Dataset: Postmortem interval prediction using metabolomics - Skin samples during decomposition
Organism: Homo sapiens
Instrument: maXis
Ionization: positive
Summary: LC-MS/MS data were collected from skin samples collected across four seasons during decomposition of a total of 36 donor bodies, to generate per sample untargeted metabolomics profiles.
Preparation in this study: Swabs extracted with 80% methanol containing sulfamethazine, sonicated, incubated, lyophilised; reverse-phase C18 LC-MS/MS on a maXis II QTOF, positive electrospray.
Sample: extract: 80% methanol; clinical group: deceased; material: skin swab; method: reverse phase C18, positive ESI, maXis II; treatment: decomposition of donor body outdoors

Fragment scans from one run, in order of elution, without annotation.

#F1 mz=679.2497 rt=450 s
101.0965, 24; 149.1270, 22; 159.1138, 27; 227.1246, 19; 260.2484, 19; 262.9849, 19; 291.2276, 21; 337.1034, 649; 338.0672, 29; 338.1114, 69; 365.1359, 1000; 366.1404, 248; 385.2569, 21; 393.2580, 19; 447.2931, 24; 605.2590, 23; 675.4708, 32; 676.4518, 91; 676.4854, 60; 677.3989, 19; 677.4545, 24; 677.4922, 39

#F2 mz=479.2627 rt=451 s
114.0578, 69; 160.1179, 69; 171.0693, 68; 195.0933, 105; 233.2212, 90; 339.2873, 69; 341.1157, 179; 341.2419, 72; 349.1244, 61; 369.2882, 83; 399.3235, 89; 413.1682, 109; 413.3246, 102; 423.1934, 97; 423.3354, 81; 441.2844, 69; 458.3399, 65; 459.3509, 198; 460.3474, 95; 461.3816, 77; 477.3528, 109; 479.2609, 1000

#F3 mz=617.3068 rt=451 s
156.0508, 35; 177.0311, 51; 177.1511, 32; 179.0645, 70; 203.0134, 30; 251.1137, 32; 259.0328, 73; 269.1401, 125; 270.1388, 49; 315.0932, 170; 333.1083, 32; 389.1282, 48; 389.1728, 53; 487.1574, 51; 487.1882, 56; 517.2490, 50; 543.2303, 54; 561.2280, 51; 597.4380, 33; 614.3684, 43; 615.4193, 40; 617.3049, 1000

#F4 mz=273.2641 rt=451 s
95.0962, 481; 107.0674, 512; 149.1327, 372; 163.1446, 984; 187.1501, 140; 191.1857, 1000; 203.1663, 395; 217.2020, 155; 230.0573, 426

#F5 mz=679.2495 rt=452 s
87.0430, 26; 117.0936, 40; 145.0860, 21; 211.1089, 22; 233.0992, 26; 249.1767, 21; 261.1130, 24; 321.1840, 23; 337.1016, 418; 337.2712, 21; 338.1038, 174; 339.1117, 54; 365.1369, 1000; 366.0804, 27; 366.1390, 215; 366.3255, 21; 367.1457, 33; 387.0856, 23; 618.3071, 32; 676.4838, 42; 677.3666, 28; 677.4658, 38

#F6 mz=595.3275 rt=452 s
162.9880, 226; 173.0856, 141; 180.9909, 1000; 183.0050, 137; 196.9673, 123; 198.9983, 174; 237.0521, 285; 252.9482, 120; 284.1293, 123; 293.1036, 339; 349.1711, 399; 354.0482, 144; 367.1899, 160; 395.3683, 153; 409.1210, 151; 465.1719, 573; 467.1915, 148; 521.2081, 191; 521.2426, 326; 522.2552, 127; 593.3997, 250; 595.3211, 535

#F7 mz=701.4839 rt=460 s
101.0725, 45; 118.0884, 48; 163.0670, 43; 199.0800, 50; 249.0785, 69; 259.0906, 40; 333.0760, 49; 389.2467, 47; 394.1353, 41; 419.2242, 53; 427.3300, 45; 451.3379, 47; 453.0824, 56; 463.3095, 50; 523.2195, 53; 530.1927, 44; 597.3610, 52; 609.3553, 43; 625.2507, 49; 697.9670, 41; 699.4791, 74; 701.4738, 1000

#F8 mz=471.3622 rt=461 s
109.0652, 36; 127.1087, 38; 149.0588, 37; 163.1522, 36; 187.1492, 40; 217.1817, 46; 219.1361, 36; 271.1722, 37; 317.1931, 38; 330.2585, 33; 341.2118, 36; 355.2657, 34; 410.3136, 43; 411.3475, 40; 423.3232, 50; 425.3323, 68; 426.3584, 52; 453.3196, 62; 453.3432, 90; 454.3461, 36; 469.3788, 44; 471.3657, 1000

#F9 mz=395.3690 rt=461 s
119.0882, 161; 131.0887, 154; 145.0986, 250; 147.1164, 267; 157.0864, 182; 159.1132, 154; 165.0877, 175; 227.1870, 219; 261.2438, 164; 263.2882, 158; 285.2651, 171; 289.2816, 229; 306.2178, 195; 313.2905, 202; 325.1871, 158; 338.1030, 151; 341.2442, 223; 375.3257, 199; 377.3207, 267; 378.2620, 182; 393.3226, 175; 395.3660, 1000

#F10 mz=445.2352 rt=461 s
110.1044, 79; 143.0930, 80; 161.0957, 72; 179.0730, 72; 183.1143, 78; 196.0636, 83; 207.1659, 69; 231.1611, 70; 233.0805, 171; 235.2287, 83; 246.1438, 69; 259.0358, 151; 264.1400, 79; 267.1684, 69; 281.2513, 79; 305.2246, 72; 389.1767, 141; 427.3558, 326; 443.2778, 79; 443.3279, 660; 443.3687, 180; 445.2309, 1000

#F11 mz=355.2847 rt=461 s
95.0912, 80; 97.1008, 117; 115.0825, 82; 125.1262, 91; 169.1216, 73; 185.0840, 86; 222.0540, 102; 240.0535, 48; 295.3254, 86; 313.3060, 101; 319.3221, 110; 321.3048, 119; 331.3071, 227; 332.3952, 48; 335.2917, 108; 337.3007, 52; 339.1564, 127; 350.3133, 95; 353.2489, 69; 353.2792, 141; 353.3125, 95; 355.2798, 1000

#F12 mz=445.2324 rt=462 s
175.1106, 84; 275.2026, 55; 280.1989, 55; 285.2042, 58; 287.1079, 71; 287.2048, 123; 315.1036, 60; 316.1090, 59; 322.0847, 64; 343.1283, 82; 389.1647, 142; 391.3373, 64; 409.3533, 57; 427.3066, 91; 427.3436, 293; 427.3586, 304; 428.3681, 101; 429.3399, 92; 443.2582, 98; 443.3366, 388; 443.5135, 68; 445.2336, 1000

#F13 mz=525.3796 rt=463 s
125.1292, 18; 177.1242, 16; 207.0993, 14; 242.2988, 17; 251.0523, 15; 252.2265, 14; 267.1070, 18; 310.2554, 18; 311.2099, 18; 311.3011, 19; 366.2466, 21; 386.7837, 22; 449.2512, 15; 458.3120, 18; 473.3202, 16; 487.3766, 20; 490.2412, 16; 492.3770, 15; 522.2123, 17; 522.3468, 22; 523.3494, 112; 525.3768, 1000

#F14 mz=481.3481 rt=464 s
95.0888, 19; 99.0412, 20; 107.0868, 20; 161.1304, 20; 179.1027, 16; 187.1119, 14; 193.0512, 16; 221.1972, 21; 229.1921, 18; 239.1254, 19; 245.2189, 16; 271.1938, 17; 313.2655, 16; 393.3550, 22; 439.3374, 19; 441.3344, 23; 443.2396, 15; 460.8057, 21; 478.3656, 19; 479.2726, 36; 479.3551, 18; 481.3486, 1000

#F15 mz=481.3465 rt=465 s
91.0563, 44; 143.1019, 28; 177.1376, 43; 180.9615, 24; 191.1847, 31; 227.1231, 25; 233.1041, 29; 263.1972, 32; 271.2147, 46; 293.1745, 27; 309.2729, 23; 323.3028, 28; 333.3071, 25; 395.9520, 30; 423.2295, 34; 465.3349, 34; 478.2742, 23; 479.2811, 29; 479.3308, 32; 479.3683, 50; 479.4164, 38; 481.3485, 1000

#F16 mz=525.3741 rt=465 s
139.0369, 39; 157.0918, 39; 163.0737, 37; 173.1374, 29; 189.1609, 32; 225.0996, 28; 229.1670, 31; 263.0515, 27; 283.2001, 31; 297.1286, 32; 325.1937, 34; 332.2356, 34; 365.1328, 36; 393.1701, 34; 477.3564, 32; 482.3489, 31; 499.2937, 38; 507.3556, 27; 522.2316, 55; 523.2966, 137; 523.3642, 250; 525.3759, 1000

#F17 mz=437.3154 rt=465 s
123.0969, 45; 133.0814, 60; 141.1248, 50; 163.1462, 80; 167.1105, 57; 175.1614, 50; 179.1448, 50; 189.1209, 53; 207.1410, 63; 215.1664, 112; 220.1659, 50; 251.1811, 60; 285.1960, 47; 297.2017, 46; 311.2755, 102; 323.2730, 47; 373.1659, 51; 391.3555, 68; 435.2302, 54; 435.2740, 55; 435.3431, 77; 437.3203, 1000

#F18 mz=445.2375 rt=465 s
161.1355, 168; 173.1040, 161; 175.1170, 147; 179.0521, 112; 179.0771, 154; 231.1179, 127; 275.2820, 118; 285.2507, 107; 287.1675, 109; 287.2077, 127; 315.1049, 200; 333.0955, 208; 389.1588, 213; 397.2491, 106; 409.3365, 152; 410.3746, 110; 425.3342, 118; 427.3432, 157; 428.3651, 137; 443.3281, 404; 443.3537, 290; 445.2354, 1000

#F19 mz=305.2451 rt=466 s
145.0863, 207; 157.0985, 56; 195.1678, 49; 202.1280, 124; 303.2292, 110; 305.2414, 1000

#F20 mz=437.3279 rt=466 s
105.0703, 432; 139.0463, 398; 160.1271, 424; 163.0452, 424; 213.1743, 1000; 281.1287, 517; 293.7141, 585; 295.2477, 525; 309.2156, 491; 311.2611, 932; 311.2898, 500; 312.2846, 381; 342.2547, 483; 357.3029, 517; 393.3674, 415; 403.3560, 483; 418.3773, 398; 419.3502, 678; 421.3458, 712; 425.0526, 373; 435.2776, 559; 435.3364, 729

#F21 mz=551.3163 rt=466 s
95.0432, 26; 99.0511, 38; 144.1086, 27; 183.1216, 40; 211.1023, 29; 268.1659, 28; 338.0996, 31; 343.2164, 36; 349.2140, 27; 350.2613, 38; 377.1985, 29; 418.2336, 27; 421.1902, 42; 451.2661, 47; 477.2515, 46; 495.2599, 90; 513.1324, 28; 536.4045, 27; 549.2688, 40; 549.2997, 31; 549.3741, 40; 551.3183, 1000

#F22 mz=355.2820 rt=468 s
91.0573, 110; 97.1065, 146; 107.0898, 202; 140.1063, 130; 143.0999, 202; 167.1060, 115; 199.1552, 142; 215.1882, 128; 225.0790, 112; 236.2233, 94; 240.2486, 130; 279.2064, 139; 320.3014, 245; 331.2398, 110; 331.3032, 348; 333.2992, 184; 335.3184, 103; 337.2466, 99; 349.2744, 146; 349.3160, 119; 353.2807, 94; 355.2801, 1000

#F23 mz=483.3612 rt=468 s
95.0801, 229; 97.0934, 146; 107.0770, 196; 109.0683, 211; 123.0782, 176; 137.0516, 155; 171.1126, 193; 189.1055, 143; 190.1126, 143; 197.0781, 199; 201.1296, 208; 239.2371, 238; 272.1762, 131; 313.2780, 161; 322.3003, 188; 370.2158, 149; 409.3523, 220; 445.3341, 193; 463.3956, 182; 481.2989, 342; 481.3475, 1000; 483.3677, 926

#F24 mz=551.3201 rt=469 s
149.0621, 21; 161.1015, 25; 179.1325, 21; 195.1102, 24; 239.1367, 27; 240.1637, 31; 249.1132, 30; 249.1574, 25; 293.2185, 37; 338.1133, 25; 375.1613, 23; 378.2208, 49; 384.0755, 23; 450.1700, 39; 477.2031, 31; 477.2408, 48; 485.3874, 22; 495.2662, 76; 548.3897, 31; 549.3055, 70; 549.3516, 69; 551.3201, 1000

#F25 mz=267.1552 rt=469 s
81.0675, 79; 125.1064, 206; 137.1376, 120; 227.0996, 120; 240.9964, 43; 249.1523, 239; 251.1898, 79; 267.1553, 1000

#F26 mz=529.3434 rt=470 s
97.0528, 133; 167.0762, 135; 179.0664, 143; 195.0676, 170; 223.0652, 331; 227.1254, 239; 249.1173, 133; 251.0554, 683; 251.1403, 178; 252.0628, 323; 269.0662, 1000; 279.1277, 288; 283.1612, 188; 325.1258, 652; 353.1950, 186; 381.1939, 401; 399.2004, 159; 427.2682, 192; 455.2621, 272; 510.3792, 159; 527.3113, 155; 527.3953, 166

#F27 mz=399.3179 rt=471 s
156.1097, 410; 202.1749, 492; 239.2264, 492; 257.3041, 463; 261.1342, 216; 272.2003, 336; 282.3022, 224; 284.3324, 306; 315.3070, 298; 316.3185, 433; 327.2525, 418; 337.1130, 343; 338.1400, 306; 349.3107, 395; 373.3099, 425; 382.3112, 276; 382.3451, 343; 383.3257, 194; 383.3586, 373; 397.3409, 1000; 397.4253, 321; 397.4694, 366

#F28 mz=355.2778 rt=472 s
227.1910, 679; 230.1071, 607; 277.2047, 875; 281.1272, 536; 300.2005, 482; 301.2808, 696; 317.1620, 607; 331.3017, 482; 331.9967, 411; 332.2315, 821; 332.8766, 321; 336.3271, 1000; 349.9199, 500; 351.3304, 625; 353.2546, 785

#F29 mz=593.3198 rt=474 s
87.0459, 853; 93.0717, 579; 101.0538, 600; 113.0605, 590; 165.0896, 569; 169.0836, 579; 183.1086, 537; 185.0935, 558; 189.1118, 674; 195.1143, 579; 250.2005, 685; 275.2761, 527; 293.2149, 685; 375.1582, 527; 389.3864, 527; 405.3011, 621; 415.2443, 558; 465.3934, 748; 470.9721, 558; 537.4005, 674; 591.2578, 726; 591.3550, 1000

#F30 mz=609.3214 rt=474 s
147.1059, 253; 165.1359, 231; 169.0981, 231; 183.0905, 201; 193.1289, 179; 209.1271, 204; 253.1751, 182; 267.1556, 410; 272.1482, 157; 275.2261, 154; 279.2483, 176; 295.1983, 167; 297.2430, 173; 311.1974, 161; 320.7667, 253; 411.3425, 182; 553.2647, 219; 555.4860, 213; 592.4138, 179; 607.3964, 262; 607.4470, 170; 609.3298, 1000
